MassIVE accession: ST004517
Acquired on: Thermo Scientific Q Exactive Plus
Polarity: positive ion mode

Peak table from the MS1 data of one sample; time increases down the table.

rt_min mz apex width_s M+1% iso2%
5.94 299.1241 4.7e5 4 - -
5.97 310.0925 1.8e6 3 15 -
5.97 403.2372 1.6e6 3 16 -
5.97 385.2072 1.3e6 3 15 -
5.97 275.1394 7.4e5 3 16 -
6.00 231.1132 3.4e6 5 14 -
6.00 269.1750 6.3e5 4 17 -
6.00 387.1289 5.6e5 3 19 -
6.01 245.1863 1.3e6 4 12 -
6.03 245.0958 8.7e5 4 11 -
6.04 224.0921 1.6e6 6 12 -
6.05 269.1499 7.2e5 5 14 -
6.05 314.2176 6.4e5 4 15 -
6.06 356.2282 1.3e6 5 16 -
6.06 267.1806 7.6e5 11 12 -
6.09 296.1709 1.2e6 4 13 -
6.11 341.2174 8.6e5 6 15 -
6.11 386.2752 4.9e5 5 18 -
6.12 88.0759 2.5e6 33 - -
6.12 298.1864 6.1e5 6 13 -
6.15 289.0976 4.8e5 3 - -
6.16 492.3018 1.0e6 9 25 5
6.18 411.2227 7.2e5 3 17 -
6.19 311.1703 1.2e6 4 11 -
6.19 437.2359 1.1e6 3 24 -
6.19 356.2282 1.0e6 4 16 -
6.20 302.1504 1.4e6 10 17 -
6.20 279.1706 8.5e5 3 14 -
6.21 301.1649 5.0e5 4 18 -
6.21 283.1543 4.5e5 4 14 -
6.24 192.0658 2.0e6 4 10 -
6.25 226.0952 4.5e5 4 - -
6.30 232.1185 1.1e6 4 11 -
6.31 474.2915 1.8e6 3 21 -
6.31 429.2337 1.1e6 3 17 3
6.34 342.1766 1.9e6 3 14 -
6.34 370.2079 6.2e5 3 16 -
6.39 192.0659 1.6e6 4 10 -
6.39 146.0604 9.0e5 4 8 -
6.44 536.3283 9.7e5 9 24 5
